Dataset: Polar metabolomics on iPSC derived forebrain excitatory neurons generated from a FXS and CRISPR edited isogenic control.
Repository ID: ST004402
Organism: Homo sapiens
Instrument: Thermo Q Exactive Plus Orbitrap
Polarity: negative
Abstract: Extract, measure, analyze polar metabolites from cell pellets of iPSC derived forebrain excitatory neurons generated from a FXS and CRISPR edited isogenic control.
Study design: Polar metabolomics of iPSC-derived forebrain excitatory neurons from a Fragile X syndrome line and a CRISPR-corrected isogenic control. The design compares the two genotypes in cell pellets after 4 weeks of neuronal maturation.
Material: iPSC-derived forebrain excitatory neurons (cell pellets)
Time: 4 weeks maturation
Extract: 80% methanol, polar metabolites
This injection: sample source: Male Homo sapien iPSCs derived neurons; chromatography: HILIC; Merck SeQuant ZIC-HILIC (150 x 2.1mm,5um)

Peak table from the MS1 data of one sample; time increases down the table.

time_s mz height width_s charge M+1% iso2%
248 137.046 1.2e5 25 - - -
248 135.970 1.1e5 158 - - -
248 118.004 1.1e5 100 - - -
248 100.998 8.9e4 9 - - -
248 73.016 8.1e4 62 - - -
248 126.030 7.2e4 22 - - -
248 134.054 6.8e4 65 - - -
248 216.052 6.0e4 85 - - -
248 164.057 5.3e4 16 - - -
248 259.095 5.2e4 62 - - -
248 167.045 5.0e4 15 - - -
248 254.116 4.9e4 22 - - -
248 124.014 4.9e4 13 - - -
248 127.014 4.5e4 6 - - -
248 192.088 4.4e4 7 - - -
248 190.081 3.8e4 15 - - -
248 174.086 3.7e4 6 - - -
250 140.045 1.4e5 62 - - -
250 172.070 1.3e5 138 - - -
250 79.029 1.2e5 103 - - -
250 115.003 9.9e4 129 - - -
250 84.019 9.0e4 58 - - -
250 170.071 6.4e4 84 - - -
250 188.082 6.1e4 23 - - -
250 168.041 5.9e4 38 - - -
250 152.082 5.9e4 19 - - -
250 93.019 5.7e4 29 - - -
250 124.039 5.3e4 15 - - -
250 92.013 5.3e4 29 - - -
250 174.030 5.3e4 15 - - -
250 163.070 5.0e4 15 - - -
250 194.056 4.3e4 7 - - -
250 168.077 4.3e4 9 - - -
250 163.050 4.2e4 9 - - -
250 127.075 3.9e4 9 - - -
250 163.025 3.7e4 6 - - -
250 161.054 3.5e4 7 - - -
250 334.896 3.4e4 22 - - -
251 271.095 5.5e4 26 - - -
251 308.127 3.6e4 19 - - -
251 185.070 3.5e4 7 - - -
251 111.044 3.2e4 7 - - -
253 115.039 1.5e5 35 - - -
253 110.071 4.3e4 20 - - -
254 204.052 4.7e4 10 - - -
254 202.109 4.2e4 10 - - -
256 228.932 9.2e4 88 - - -
256 206.046 9.1e4 96 - - -
256 103.998 6.1e4 36 - - -
256 151.039 4.7e4 22 - - -
256 112.003 4.6e4 7 - - -
256 468.129 7.5e4 6 - - -
257 194.905 4.6e4 13 - - -
259 164.001 9.2e4 16 - - -
259 182.963 7.3e4 139 - - -
259 163.112 5.6e4 67 - - -
260 103.039 7.9e4 28 - - -
260 168.049 6.6e4 61 - - -
260 305.079 4.4e4 17 - - -
261 92.970 7.8e4 13 - - -
261 236.094 4.8e4 59 - - -
261 124.039 4.7e4 26 - - -
261 175.098 4.6e4 9 - - -
261 221.068 4.6e4 6 - - -
261 179.093 4.1e4 9 - - -
261 238.093 3.2e4 7 - - -
263 117.020 2.3e5 15 - - -
263 94.003 2.2e5 14 - - -
263 260.094 5.0e4 18 1 13 -
263 153.066 4.9e4 20 - - -
263 158.081 4.7e4 19 - - -
263 168.077 4.2e4 9 - - -
263 125.071 3.9e4 15 - - -
263 211.062 3.5e4 13 - - -
264 107.037 1.8e5 6 - - -
264 115.050 1.3e5 100 - - -
264 115.014 1.1e5 41 - - -
264 97.003 1.1e5 75 - - -
264 123.030 8.2e4 41 - - -
264 76.987 6.8e4 13 - - -
264 155.045 6.3e4 46 - - -
264 176.065 6.1e4 6 - - -
264 109.051 5.9e4 12 - - -
264 83.032 5.4e4 12 - - -
264 206.068 5.0e4 28 - - -
264 107.060 4.8e4 9 - - -
264 99.055 4.8e4 38 - - -
264 192.088 4.6e4 32 - - -
264 124.059 4.4e4 9 - - -
264 162.041 3.2e4 7 - - -
266 222.097 6.8e4 15 - - -
269 155.001 7.8e4 13 - - -
269 185.154 3.8e4 9 - - -
270 117.020 2.3e5 6 - - -
272 220.059 7.1e4 16 - - -
272 71.012 5.1e4 36 - - -
272 149.071 4.6e4 29 - - -
273 303.081 8.1e4 17 - - -
273 157.086 6.6e4 215 - - -
273 109.003 6.3e4 35 - - -
273 215.105 5.5e4 16 - - -
273 109.051 5.1e4 6 - - -
273 84.044 5.0e4 42 - - -
273 119.048 4.6e4 19 - - -
273 125.071 4.5e4 6 - - -
273 214.092 3.1e4 7 - - -
274 240.085 1.1e5 12 - - -
274 437.214 7.0e4 13 - - -
274 146.081 6.6e4 20 - - -
274 163.070 3.3e4 7 - - -
274 175.098 3.3e4 6 - - -
276 117.020 1.7e5 6 - - -
276 281.099 5.2e4 20 - - -
276 113.023 5.1e4 33 - - -
276 194.056 4.9e4 13 - - -
276 124.014 4.7e4 17 - - -
276 262.067 4.5e4 20 - - -
276 245.079 4.1e4 10 - - -
277 73.016 5.3e4 25 - - -
277 168.077 4.6e4 14 - - -
279 174.030 5.5e4 58 - - -
279 129.045 5.2e4 22 - - -
279 270.111 5.1e4 28 - - -
279 234.099 4.8e4 14 - - -
279 175.025 4.3e4 19 - - -
279 190.081 4.1e4 19 - - -
280 117.020 2.0e5 6 - - -
280 88.039 1.4e5 35 - - -
280 106.036 8.2e4 22 - - -
280 243.081 6.5e4 16 - - -
280 131.060 6.2e4 20 - - -
280 164.057 6.0e4 17 - - -
280 168.041 5.3e4 20 - - -
280 123.038 5.2e4 16 - - -
280 176.065 5.0e4 59 - - -
280 145.059 4.2e4 12 - - -
280 107.031 4.1e4 16 - - -
280 74.992 3.8e4 15 - - -
280 179.093 3.6e4 16 - - -
282 106.036 5.8e4 7 - - -
282 126.055 5.7e4 81 - - -
282 125.071 4.2e4 10 - - -
285 84.950 2.1e5 13 - - -
285 130.050 1.2e5 25 - - -
285 129.018 1.0e5 129 - - -
285 167.931 4.6e4 6 - - -
286 137.939 3.7e4 14 - - -
288 117.020 1.6e5 6 - - -
288 112.050 7.0e4 85 - - -
288 164.890 4.5e4 9 - - -
288 206.068 4.4e4 7 - - -
288 131.090 4.1e4 12 - - -
288 468.129 3.2e4 4 - - -
289 168.049 6.1e4 25 - - -
289 163.112 6.1e4 25 - - -
289 210.088 5.5e4 13 - - -
289 175.025 5.0e4 9 - - -
289 127.014 4.8e4 12 - - -
289 92.013 4.7e4 7 - - -
289 124.059 4.0e4 15 - - -
289 203.076 3.8e4 7 - - -
289 139.006 3.8e4 12 - - -
289 165.030 3.7e4 7 - - -
290 166.017 9.0e4 23 - - -
290 126.030 6.6e4 71 - - -
290 103.998 4.6e4 9 - - -
290 79.956 4.3e4 10 - - -
292 181.050 1.8e5 17 - - -
292 153.066 4.9e4 16 - - -
292 110.071 4.6e4 16 - - -
292 123.038 4.3e4 6 - - -
292 94.037 4.1e4 17 - - -
292 85.039 3.4e4 6 - - -
292 144.066 3.3e4 10 - - -
293 121.003 5.3e4 35 - - -
293 151.039 5.2e4 75 - - -
293 310.029 5.1e4 25 - - -
293 83.032 4.0e4 6 - - -
293 163.070 3.8e4 16 - - -
293 393.109 3.1e4 20 - - -
293 223.108 3.1e4 4 - - -
295 165.018 6.1e4 35 - - -
295 265.148 4.8e4 27 - - -
296 164.065 1.1e5 7 - - -
296 352.136 8.3e4 19 - - -
296 106.043 6.6e4 10 - - -
296 215.105 4.6e4 9 - - -
296 192.088 4.1e4 9 - - -
296 306.058 3.5e4 4 - - -
298 204.064 1.8e5 16 - - -
298 375.160 7.4e4 16 - - -
298 182.012 7.1e4 33 - - -
298 199.081 5.7e4 85 - - -
298 243.062 4.7e4 10 - - -
298 353.115 4.5e4 14 1 15 -
298 188.065 3.5e4 9 - - -
298 538.194 3.6e4 10 1 31 -
299 170.996 2.0e5 51 - - -
299 180.066 1.4e5 14 - - -
299 131.043 9.1e4 40 - - -
